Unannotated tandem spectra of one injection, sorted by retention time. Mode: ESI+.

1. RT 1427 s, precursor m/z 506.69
488.26 999
497.59 674
368.46 634
349.39 481
473.95 444
309.66 333
241.64 250
398.55 194
399.16 194
381.10 182

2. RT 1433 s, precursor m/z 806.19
415.07 999
414.17 879
759.02 482
760.15 400
625.06 321
365.52 295
413.16 288
672.73 202
787.58 195
506.05 142

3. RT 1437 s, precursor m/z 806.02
414.10 999
413.08 675
415.17 554
758.96 255
506.52 123
769.47 90
759.74 83
626.51 68
609.01 64
559.78 61

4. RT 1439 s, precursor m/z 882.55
707.13 999
523.07 837
490.86 392
492.03 331
509.33 267
708.23 239
334.62 155
524.00 153
352.41 125
596.00 121

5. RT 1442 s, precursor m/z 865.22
506.35 999
475.04 718
492.29 311
334.52 236
491.37 202
352.49 160
380.38 106
505.34 90
366.64 83
487.93 67

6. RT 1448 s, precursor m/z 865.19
506.33 999
474.96 862
492.11 584
505.28 324
366.22 234
334.65 191
352.35 159
503.95 130
380.29 122
490.25 82

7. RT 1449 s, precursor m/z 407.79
166.59 999
347.88 847
149.04 721
278.62 614
128.78 369
370.69 364
182.59 286
390.91 272
260.51 239
396.52 213

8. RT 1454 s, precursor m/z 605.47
595.00 999
493.23 764
549.34 475
425.63 330
426.29 291
596.00 213
482.93 180
478.49 117
362.50 107
409.95 74

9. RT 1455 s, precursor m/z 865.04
506.44 999
474.96 701
491.90 449
334.52 323
352.12 272
505.68 187
490.78 183
505.01 163
380.40 142
348.68 124

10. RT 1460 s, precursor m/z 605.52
595.06 999
493.13 790
549.25 541
425.67 430
369.68 205
313.70 144
482.81 132
596.01 114
478.44 109
418.10 95

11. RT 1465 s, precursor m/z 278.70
166.76 999
148.88 423
261.98 295
193.01 174
249.54 161
212.87 155
192.06 124
162.95 104
267.24 95
264.58 68

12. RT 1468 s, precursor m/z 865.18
474.93 999
505.98 804
506.65 417
334.65 300
491.94 294
366.32 290
492.57 238
352.63 159
484.05 153
348.57 103

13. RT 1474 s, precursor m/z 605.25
595.03 999
493.01 762
549.11 475
425.54 369
478.42 247
369.80 228
482.98 206
464.26 170
384.74 154
313.34 129

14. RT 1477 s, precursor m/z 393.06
148.99 999
279.67 704
150.03 506
166.65 409
278.76 265
167.72 246
261.57 216
280.83 88
260.94 64
260.20 63

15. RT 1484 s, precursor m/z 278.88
166.62 999
148.86 448
264.87 112
257.15 81
231.58 44

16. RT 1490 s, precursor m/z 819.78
731.30 999
585.14 808
624.17 709
802.30 678
671.33 580
638.77 553
732.10 383
428.99 370
810.34 292
773.37 243

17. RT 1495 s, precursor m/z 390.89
148.97 999
278.69 713
166.73 600
260.61 88
259.99 70
180.64 58
112.66 52

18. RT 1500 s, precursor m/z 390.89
148.99 999
278.70 820
166.71 634
260.34 189
180.79 41

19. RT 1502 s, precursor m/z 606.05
549.37 999
594.97 868
493.06 643
425.56 361
596.06 359
369.86 264
482.67 162
313.73 148
426.20 111
369.23 94

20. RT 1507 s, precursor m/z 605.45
595.03 999
493.10 735
549.06 411
425.15 249
426.00 220
595.86 193
482.97 120
313.57 110
369.85 110
549.69 102

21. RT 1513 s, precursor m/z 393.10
279.73 999
149.94 848
148.99 784
166.74 692
167.83 488
278.61 414
280.88 326
261.41 184
168.73 163
260.60 160

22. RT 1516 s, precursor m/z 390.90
149.00 999
278.69 706
166.75 552
260.50 143

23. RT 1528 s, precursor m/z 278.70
149.07 999
166.75 732
204.57 378
260.97 259
197.46 221
200.55 185
203.77 152
112.66 133
234.82 82
180.42 65

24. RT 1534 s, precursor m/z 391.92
148.99 999
278.72 594
166.72 521
260.50 174
163.04 67
278.04 52

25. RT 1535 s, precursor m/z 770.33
509.78 999
751.51 982
612.19 713
574.97 652
568.09 589
639.34 526
706.36 510
398.83 455
738.91 444
770.38 425

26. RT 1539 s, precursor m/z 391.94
148.99 999
278.72 722
166.71 539
260.47 192
180.74 59
112.58 47

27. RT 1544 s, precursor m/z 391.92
148.96 999
278.73 690
166.71 589
260.48 170
112.60 45

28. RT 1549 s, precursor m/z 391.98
149.00 999
278.71 773
166.75 495
260.37 215
180.66 64
112.54 52
163.02 50

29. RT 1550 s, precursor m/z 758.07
298.52 999
758.42 865
668.81 430
646.00 418
561.53 392
550.20 359
681.62 350
741.52 293
577.26 287
548.15 251

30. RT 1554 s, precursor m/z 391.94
148.98 999
278.70 800
166.77 542
260.35 223
112.65 59
166.01 50
180.71 48
162.91 43

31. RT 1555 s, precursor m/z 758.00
662.91 999
645.29 769
675.76 579
676.59 536
501.98 506
549.04 504
503.01 495
550.09 405
358.92 320
298.42 293

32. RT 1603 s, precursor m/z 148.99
116.68 999
134.43 210
102.04 121
129.92 120
149.31 50

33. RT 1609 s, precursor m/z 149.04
116.46 999
134.50 911
149.01 670
129.71 281
101.88 187
104.88 147
121.19 131
132.76 95
130.54 78

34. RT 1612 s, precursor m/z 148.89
116.57 999
149.05 323
129.86 292
134.63 184
101.66 99
130.81 98
104.69 70
84.59 52
133.76 48

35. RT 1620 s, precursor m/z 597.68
305.73 999
485.16 977
579.04 951
417.44 870
361.80 824
354.62 679
361.03 646
466.91 591
480.74 537
372.21 476

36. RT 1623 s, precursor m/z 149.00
116.69 999
134.54 402
148.92 300
114.73 277
130.60 69
120.91 58
85.08 49

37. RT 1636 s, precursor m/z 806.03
414.06 999
413.12 866
415.07 593
759.25 305
581.72 176
763.37 84
675.73 76
732.29 69
312.39 59
780.69 48

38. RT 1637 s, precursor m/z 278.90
166.65 999
148.97 348
204.36 195
252.35 86
260.43 78
162.86 47

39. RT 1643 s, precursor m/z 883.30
707.18 999
509.19 816
708.26 704
523.75 643
491.98 602
523.09 522
524.63 499
507.83 293
883.31 293
520.97 279

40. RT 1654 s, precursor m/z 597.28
361.64 999
498.35 803
249.66 741
485.12 719
579.01 673
298.53 631
305.43 560
402.09 540
466.85 534
368.47 406

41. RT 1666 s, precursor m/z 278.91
166.68 999
148.98 819
204.79 238
162.95 111
249.92 84
180.11 71
180.81 54

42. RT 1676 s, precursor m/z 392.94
148.96 999
279.77 690
150.06 440
166.80 438
278.75 360
167.83 272
261.49 214
260.45 127
166.14 45
180.78 44

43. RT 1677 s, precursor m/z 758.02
358.60 999
312.66 303
676.61 254
648.74 230
298.87 222
562.26 201
661.81 194
570.29 174
739.35 164
685.25 120

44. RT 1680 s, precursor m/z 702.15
589.19 999
298.84 696
474.37 546
481.95 399
506.63 280
227.06 230
328.89 212
312.33 207
666.33 167
487.88 153

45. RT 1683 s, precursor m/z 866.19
506.46 999
474.94 895
491.91 408
492.63 184
334.57 163
505.65 145
352.40 117
366.35 89
507.48 75
475.97 73

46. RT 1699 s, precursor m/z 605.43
595.07 999
549.16 475
425.38 360
362.86 304
493.03 261
369.52 231
257.82 187
250.81 175
482.89 174
303.15 169

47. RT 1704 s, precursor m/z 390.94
148.98 999
278.70 592
166.72 506
260.49 99
259.64 67

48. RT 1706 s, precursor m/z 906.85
358.53 999
428.80 890
354.82 451
429.87 231
372.47 177
340.80 176
355.93 145
284.79 132
325.11 117
298.66 90

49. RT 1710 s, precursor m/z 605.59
595.03 999
493.25 487
549.42 470
425.42 242
482.76 136
596.10 126
369.54 123
362.56 112
463.72 77
416.61 73

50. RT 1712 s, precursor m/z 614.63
568.92 999
498.60 621
418.54 578
463.00 547
575.13 519
258.34 484
501.95 472
611.18 461
480.42 386
481.78 385

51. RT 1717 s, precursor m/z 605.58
595.00 999
549.25 382
493.03 313
482.70 237
306.74 178
357.30 164
185.81 163
596.00 148
426.11 98
370.76 93

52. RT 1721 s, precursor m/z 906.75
428.80 999
358.42 495
342.45 257
354.76 188
298.24 159
357.52 118
429.56 92
359.58 87
325.01 85
577.44 66

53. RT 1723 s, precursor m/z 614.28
575.98 999
386.25 711
462.85 626
569.01 562
456.90 498
575.31 333
558.22 258
358.90 215
363.99 199
370.52 196

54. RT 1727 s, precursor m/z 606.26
594.98 999
549.32 960
493.31 957
596.16 599
417.65 484
418.44 478
410.11 394
354.11 389
447.91 307
369.68 277

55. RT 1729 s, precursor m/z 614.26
575.00 999
462.91 847
569.18 841
568.56 825
498.85 559
362.31 529
258.02 465
575.80 362
418.48 357
463.95 336

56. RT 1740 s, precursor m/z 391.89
149.00 999
278.70 692
166.78 434
260.53 149

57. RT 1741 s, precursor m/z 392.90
149.02 999
279.78 536
166.71 533
278.87 495
149.94 420
167.62 191
260.54 140
261.50 99
168.89 53
150.89 46

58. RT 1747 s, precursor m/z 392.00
148.96 999
278.70 667
166.77 498
260.44 192

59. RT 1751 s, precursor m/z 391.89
148.99 999
278.75 730
166.76 529
260.54 165
112.62 47

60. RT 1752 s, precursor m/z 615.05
569.01 999
456.81 227
315.63 191
610.92 149
500.05 144
436.96 133
390.80 132
346.95 127
464.86 107
185.77 98

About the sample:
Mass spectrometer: LCQ Advantage
Study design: Pseudomonas aeruginosa PA14 was grown with or without the bile acid taurolithocholic acid (TLCA) to see how it alters specialized metabolism. Extracts were separated into fractions A-G and analysed by tandem MS, with media-only and media plus TLCA controls.
This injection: treatment: untreated; run type: medium control
Title: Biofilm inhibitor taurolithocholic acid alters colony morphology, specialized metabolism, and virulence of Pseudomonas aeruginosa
